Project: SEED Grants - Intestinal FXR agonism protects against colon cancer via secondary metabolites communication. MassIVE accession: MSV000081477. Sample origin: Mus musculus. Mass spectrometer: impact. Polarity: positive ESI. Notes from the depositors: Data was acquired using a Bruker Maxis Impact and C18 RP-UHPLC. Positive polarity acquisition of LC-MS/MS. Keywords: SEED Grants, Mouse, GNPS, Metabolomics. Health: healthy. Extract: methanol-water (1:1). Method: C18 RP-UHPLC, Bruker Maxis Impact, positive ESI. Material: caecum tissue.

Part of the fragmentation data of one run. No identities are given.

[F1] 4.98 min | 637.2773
637.2728:15 635.2955:5 493.1880:5 447.2485:5 445.2108:6 373.2742:5 355.2699:9 350.1565:6 349.1478:31 348.1452:100 347.1503:8 337.2528:8 330.1315:12 301.1578:6 225.1145:6 198.1243:6 197.1212:7 183.1040:6

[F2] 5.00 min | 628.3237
355.1891:8 225.1166:3 211.1345:3 211.0980:3 210.0852:16 209.0822:100 208.0762:10 197.1180:4 184.1044:8 183.1018:38 182.0971:5 173.0918:5 127.0860:3

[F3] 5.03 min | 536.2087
265.0551:5 264.0639:13 263.0596:100 262.0531:10 245.0500:2 225.1152:3 184.1069:2 183.1022:8 181.0874:3

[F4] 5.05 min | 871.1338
730.3513:4 528.2319:5 484.2891:5 442.2674:8 431.1746:4 399.1881:8 330.1862:8 329.1803:55 301.1861:4 270.1463:4 217.1020:10 216.0974:100 199.1057:6 199.0710:8 188.1035:5 181.0580:8 171.1121:4 105.0655:7

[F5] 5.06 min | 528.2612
241.1346:3 240.1318:19 239.1284:100 238.1218:11 225.1125:5 211.1329:4 197.1188:4 184.1047:6 183.1018:29 182.0965:3

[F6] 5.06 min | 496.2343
212.1386:11 211.1337:100 210.1271:16 197.1180:22 196.1120:5

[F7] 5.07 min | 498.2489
212.1364:13 211.1337:100 210.1269:13 198.1225:3 197.1181:24 196.1131:4

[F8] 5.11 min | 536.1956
264.0613:5 263.0593:38 262.0516:4 184.1054:14 183.1023:100 182.0956:10

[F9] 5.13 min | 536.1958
264.0613:5 263.0594:36 262.0531:4 184.1056:14 183.1023:100 182.0961:12

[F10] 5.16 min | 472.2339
275.1465:4 274.1438:25 256.1341:3 200.1017:8 199.0974:100 198.0910:8 196.1049:3 195.1024:2 184.1002:2 183.1021:16 171.1041:5 170.0940:2 164.0712:7 146.0586:11

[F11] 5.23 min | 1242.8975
818.5764:22 817.5776:21 799.5624:17 590.1694:9 587.2730:10 431.2738:23 427.3270:26 426.3199:77 426.2234:9 391.2747:9 374.2764:31 373.2726:100 356.2651:9 355.2612:52 241.0808:9 183.1014:16 172.1146:9 136.0730:9

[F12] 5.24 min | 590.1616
590.1599:100 588.1632:6 533.1510:3 532.1492:20 531.1476:51 530.1628:1 529.1517:4 518.1362:1 517.1287:2 473.1419:1 472.1363:4 198.1200:1 197.1180:13 196.1115:1 183.1012:2 107.0508:1

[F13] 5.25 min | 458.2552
197.1178:4 184.1055:14 183.1026:100 182.0952:11 121.0655:5 105.0725:2

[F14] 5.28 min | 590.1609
590.1599:100 588.1702:5 533.1509:2 532.1511:16 531.1486:45 530.1570:2 529.1525:3 473.1391:1 472.1334:4 197.1175:1

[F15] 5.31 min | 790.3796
756.3484:13 573.6892:9 498.2592:10 464.2116:10 457.3116:21 456.3027:53 409.1589:11 401.2302:10 356.2430:9 355.2509:16 337.1046:24 334.2350:21 197.1147:10 195.1109:12 184.1062:17 183.1018:100 167.0834:9 159.0908:18

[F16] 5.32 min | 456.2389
184.1058:14 183.1026:100 182.0963:12

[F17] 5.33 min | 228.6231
200.0771:5 199.0738:19 198.0650:4 184.1061:23 183.1026:100 182.0956:14 181.0859:12 180.0814:3 174.0532:5 169.0877:4 168.0814:3 167.0777:7 166.0760:35 165.0697:7 164.0610:3 163.0605:5 156.0446:2 146.0602:5

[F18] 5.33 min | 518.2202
516.3301:51 515.2874:8 474.2906:6 458.3241:6 397.2686:7 244.1325:6 243.1322:7 230.0921:31 229.0898:100 228.1293:9 228.0851:11 227.1295:7 226.1178:6 214.1212:7 214.0647:9 213.1126:15 197.1350:6 197.1179:9

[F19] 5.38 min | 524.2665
524.2652:52 467.2720:4 414.2993:5 357.2877:6 247.1687:4 237.1439:8 236.1399:32 235.1335:100 234.1253:10 221.1148:5 220.1075:8 212.1346:4 211.1328:11 197.1159:6 175.1501:4 161.1337:4 140.0659:4 120.0881:4

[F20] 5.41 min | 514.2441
257.1436:4 241.1073:2 227.1138:2 226.1163:13 225.1132:100 224.1077:12 211.1337:3 198.1188:2 197.1160:13 184.0876:8 183.1025:32 182.0985:6

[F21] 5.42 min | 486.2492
274.1437:10 256.1332:2 214.1163:14 213.1131:100 212.1066:11 198.0895:9 185.1176:3 146.0600:9

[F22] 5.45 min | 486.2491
275.1470:4 274.1426:9 256.1300:2 241.1089:10 214.1158:11 213.1127:100 212.1065:9 199.0949:12 198.1197:4 198.0893:13 197.1180:10 197.0807:3 185.1195:4 183.1032:6 164.0725:3 146.0585:6

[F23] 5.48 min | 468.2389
413.3046:5 198.1222:12 197.1183:100 196.1115:11 183.1030:7

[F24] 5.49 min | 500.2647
500.2647:6 482.2542:4 228.1319:14 227.1289:100 226.1196:9 211.1345:3 210.1221:7 209.1192:20 197.1177:5 196.1091:3 184.1049:2 183.1027:29 182.0960:2

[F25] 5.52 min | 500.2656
500.2652:57 402.1897:5 387.1730:6 375.2012:8 374.1985:21 359.1693:4 227.1256:7 227.0907:6 213.1438:5 212.1404:23 211.1331:100 210.1281:9 209.1154:3 198.1235:11 197.1186:84 196.1126:8 183.1029:5 177.0757:4

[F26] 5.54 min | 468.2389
430.3214:2 429.3229:2 340.2758:4 322.2611:3 319.2054:2 213.1633:2 200.1508:2 198.1215:9 197.1180:100 196.1110:11 183.1032:15 182.1016:4 181.0883:2 162.1352:3 161.1288:3

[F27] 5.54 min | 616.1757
616.1762:100 614.1809:5 559.1669:2 558.1660:13 557.1639:38 556.1708:1 555.1650:3 543.1471:1 499.1573:1 498.1586:1 211.1332:1

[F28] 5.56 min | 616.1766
616.1762:100 614.1793:6 559.1650:3 558.1650:15 557.1630:44 556.1677:1 555.1677:3 543.1513:1 499.1510:1 498.1517:3

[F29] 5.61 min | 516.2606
242.1119:12 241.1082:100 240.0997:7 225.1163:2 212.1362:5 211.1340:25 210.1252:3 200.0975:5 199.0970:54 198.0908:5 197.1179:6

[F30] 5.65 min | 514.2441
242.1114:12 241.1078:100 240.1010:8 211.1345:6 200.0996:7 199.0974:64 198.0914:8 197.1182:2

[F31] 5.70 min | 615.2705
615.2704:4 558.1683:4 557.1655:10 328.1477:2 327.1430:20 326.1395:100 325.1336:9 169.0933:4 168.0912:23 167.0863:2

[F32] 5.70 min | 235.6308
198.1224:8 197.1178:31 196.1117:4 184.1050:16 183.1025:100 182.0962:9 181.0881:4 169.0879:3 166.0744:3 163.0642:3 162.0527:2 155.0808:2 146.0603:3 118.0654:2

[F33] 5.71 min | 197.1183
197.1181:100 195.1037:3 194.0921:2 184.1503:2 183.0984:4 182.0948:45 181.0875:19 180.0760:3 168.0918:2 166.0818:7 165.0677:3 156.0870:6 155.0832:52 154.0765:10 153.0664:4 131.9535:2 129.0661:2 106.0662:3

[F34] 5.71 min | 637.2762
637.2731:100 621.2590:9 620.2505:17 545.1426:10 466.2578:11 447.2382:8 364.1395:53 346.1302:79 345.1193:15 332.1168:9 318.1360:8 279.1061:8 213.0496:9 199.0976:13 199.0751:10 197.1183:77 183.0998:14 131.0072:10

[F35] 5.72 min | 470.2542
470.2530:3 198.1214:15 197.1181:100 196.1118:13 183.1024:9 182.0955:2

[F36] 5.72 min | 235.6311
198.1223:8 197.1192:33 196.1116:4 184.1075:14 183.1018:100 182.0945:22 181.0857:6 180.0820:2 169.0889:3 166.0741:6 163.0648:6 162.0537:2 155.0811:3 154.0806:2 147.0466:2 146.0606:3

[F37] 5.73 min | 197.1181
197.1179:100 195.1041:9 183.1060:12 182.0948:75 181.0907:30 180.0792:10 176.9740:6 173.9673:6 166.0783:12 165.0735:12 156.0889:9 155.0838:56 154.0767:7 153.0666:10 128.9498:6 116.0581:6 107.0499:7 105.0715:8

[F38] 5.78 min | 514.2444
276.1568:4 275.1472:15 274.1428:100 256.1326:6 242.1109:11 241.1077:88 240.1014:8 200.0967:4 199.0979:42 198.0905:5 164.0699:20 159.0666:4 148.0758:5 147.0656:3 146.0592:18

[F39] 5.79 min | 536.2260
536.2268:100 465.2585:12 447.2430:11 445.1976:15 403.1510:12 300.2897:12 299.1391:12 298.1455:33 264.0945:17 263.0901:55 249.1502:14 243.1050:26 202.0190:12 197.1190:13 193.1184:11 183.1009:26 166.0853:17 121.1021:14

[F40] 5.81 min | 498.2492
226.1164:14 225.1128:100 224.1063:10 184.0873:8 183.1021:36 182.0984:4

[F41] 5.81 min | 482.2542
482.2541:50 467.2338:5 277.1808:3 276.1739:3 212.1385:16 211.1338:100 210.1273:12 198.1207:16 197.1182:90 196.1124:14 183.1031:3 109.0662:2

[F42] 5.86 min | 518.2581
516.3409:3 515.3420:3 440.2762:2 335.2168:2 331.1470:2 297.1017:3 247.1685:2 231.0751:3 213.1375:3 212.1388:4 211.1318:21 198.1236:13 197.1655:2 197.1173:100 196.1124:23 183.1018:3 149.1343:2 148.0935:2

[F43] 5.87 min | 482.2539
482.2550:42 467.2435:3 464.2436:3 359.1732:3 221.1360:3 213.1395:3 212.1390:12 212.0826:4 211.1340:100 210.1259:7 209.1898:3 198.1215:12 197.1182:81 196.1131:14 194.1065:3 149.0961:4 140.0710:3 132.0757:2

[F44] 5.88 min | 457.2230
211.1357:3 197.1189:4 185.0893:15 184.0865:100 183.1017:7 183.0818:12

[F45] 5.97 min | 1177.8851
786.5942:6 785.5913:12 767.5810:2 376.2920:4 375.2889:16 359.2850:3 358.2819:25 357.2785:100 339.2683:6

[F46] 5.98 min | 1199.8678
809.5770:2 808.5773:8 807.5728:17 434.2955:6 433.2917:26 417.2868:4 416.2851:25 415.2815:100 414.2697:5 413.2655:20

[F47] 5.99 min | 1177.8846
786.5966:4 785.5927:4 375.2908:14 373.2755:3 359.2831:2 358.2819:25 357.2784:100 355.2626:3 339.2669:8

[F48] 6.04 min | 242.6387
212.1394:4 211.1342:7 199.1236:2 198.1214:17 197.1181:100 196.1107:11 183.1024:4 182.0926:4 163.0622:5 155.0808:2

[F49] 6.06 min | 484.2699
484.2696:67 469.2459:7 212.1375:20 211.1337:100 210.1275:14 198.1212:17 197.1180:92 196.1116:19

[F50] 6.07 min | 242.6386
211.1316:11 198.1212:12 197.1185:100 196.1111:26 183.1053:3 182.0950:5 181.0882:3 174.0557:2 163.0634:3 155.0845:2 154.0755:2 146.0589:4 98.0552:3

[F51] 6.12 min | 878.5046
861.4986:17 860.5002:18 842.4806:21 825.4791:23 824.4733:50 587.3599:14 554.3548:44 553.3525:100 536.3458:39 535.3439:95 338.2570:21 337.2525:76 336.2420:18 335.2368:48 201.1116:21 199.0974:61 197.1164:21 183.1044:15

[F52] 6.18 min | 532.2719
532.2731:5 529.3750:3 484.2640:4 441.2826:4 440.2804:12 261.0880:2 212.1387:16 211.1345:100 210.1280:11 198.1228:5 197.1177:29 196.1100:7

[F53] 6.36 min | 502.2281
230.0928:15 229.0901:100 228.0825:6 214.0678:6 211.1342:3 197.1179:3 184.1061:5 183.1024:30 182.0961:3

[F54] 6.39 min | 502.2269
231.0868:3 230.0930:13 229.0901:100 228.0840:10 214.0673:8 184.1064:4 183.1026:33 182.0963:5

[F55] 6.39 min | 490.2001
219.0608:22 218.0654:12 217.0636:100 216.0571:10

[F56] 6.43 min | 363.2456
344.3148:2 321.1333:2 267.8171:3 212.1363:22 211.1338:95 210.1291:12 203.0944:8 198.1213:13 197.1175:100 196.1129:13 185.1308:3 177.1578:3 171.1231:4 166.0757:3 159.0792:3 147.1134:2 144.0771:3 100.1106:17

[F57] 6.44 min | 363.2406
314.1748:4 212.1366:16 211.1337:89 210.1285:9 203.0920:5 199.1225:4 198.1237:13 197.1797:3 197.1176:100 196.1099:11 181.0871:3 177.1034:6 173.1290:4 154.9988:3 150.9807:4 133.1021:5 107.0835:4 100.1115:10

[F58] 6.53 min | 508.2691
508.2702:100 268.1296:7 238.1536:3 237.1454:7 236.1386:47 235.1331:100 234.1264:11 221.1142:3 220.1096:5 218.1006:2 211.1380:3

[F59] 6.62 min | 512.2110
512.2109:100 502.6903:4 367.3393:4 313.2900:4 272.0746:11 242.0734:4 241.0748:4 240.9893:5 240.0817:30 239.0750:83 238.0723:12 237.1143:10 227.1306:11 224.1066:6 213.1617:5 211.1003:7 205.1208:4 147.1133:4

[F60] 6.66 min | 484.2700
198.1215:13 197.1181:100 196.1121:10 183.1024:3

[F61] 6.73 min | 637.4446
413.2210:5 371.2050:5 364.1906:6 344.2343:14 343.2238:29 342.2068:15 341.2734:6 341.2079:28 325.2247:8 319.2121:6 318.2106:17 317.2076:100 291.0166:5 235.0550:5 211.1363:6 201.1610:8 184.0781:5 183.1020:7

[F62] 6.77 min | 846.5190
811.4941:21 810.4910:34 793.4877:8 792.4816:13 540.3741:11 539.3753:31 522.3679:20 521.3635:46 520.3487:10 339.2650:43 337.2509:22 321.2509:12 319.2398:10 225.1627:9 211.1362:14 197.1190:8 184.1064:10 183.1023:100

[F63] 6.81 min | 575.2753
575.2806:31 513.1489:5 512.2869:5 447.1864:6 441.2799:5 440.2758:7 388.9618:6 313.2687:10 303.1443:22 302.1377:100 301.1375:30 298.9593:6 288.0479:5 287.1152:5 239.0360:5 149.0197:11 145.0635:5 123.1161:5

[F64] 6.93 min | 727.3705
456.2405:5 455.2365:31 454.2339:100 453.2280:17 326.1503:2 200.1134:3 199.1088:20 198.1024:4 182.1053:6

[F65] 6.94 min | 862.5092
809.4773:17 808.4787:37 554.3574:20 553.3519:32 536.3448:17 535.3418:40 487.3397:15 338.2578:19 337.2518:74 336.2421:14 335.2370:37 319.2432:13 317.2225:9 209.1324:8 201.1115:12 200.1047:14 199.0972:100 198.0915:9

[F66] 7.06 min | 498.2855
498.2851:35 483.2621:2 212.1371:17 211.1337:100 210.1274:8 198.1215:8 197.1180:49 196.1115:5

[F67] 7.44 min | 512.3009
512.2999:17 483.2690:2 239.1649:3 212.1367:9 211.1339:100 210.1285:16 198.1206:3 197.1181:39 196.1131:2 104.1069:2

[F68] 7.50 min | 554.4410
554.4419:9 422.3992:3 366.3333:6 341.3243:38 340.3211:100 313.2765:2 284.2641:7 283.2632:38 124.1196:2 123.1157:3 115.0362:2 103.0924:2 102.0901:9

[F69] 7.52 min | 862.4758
212.1370:13 211.1337:100 210.1285:11 195.1032:2

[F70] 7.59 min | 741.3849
723.3740:4 613.3154:4 470.2571:5 469.2543:23 468.2483:82 467.2415:8 456.2361:6 455.2369:39 454.2334:100 453.2300:29 326.1538:8 214.1273:6 213.1245:41 212.1166:10 199.1088:19 198.1006:12 183.1136:24 182.1046:16

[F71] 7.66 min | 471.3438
471.3430:100 455.2469:9 322.2802:9 321.2798:30 214.0425:8 198.0018:9 197.1154:14 192.0520:8 183.1051:26 177.1848:8 174.0044:9 171.1218:8 170.9995:10 168.0770:9 158.9066:10 156.0032:9 155.8742:9 152.0769:11

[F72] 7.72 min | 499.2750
483.2584:6 482.2526:16 283.1551:2 212.1373:15 211.1335:100 210.1268:17 198.1223:4 197.1181:35 196.1105:5 195.1008:2

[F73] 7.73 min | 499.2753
483.2587:5 482.2548:16 212.1373:17 211.1337:100 210.1273:16 198.1218:4 197.1180:37 196.1119:5 195.1035:2

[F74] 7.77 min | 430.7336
380.1469:3 345.1693:3 237.1122:3 236.1010:8 235.0973:45 234.0917:5 212.1368:15 211.1337:100 210.1274:9 207.1028:3 196.1106:2
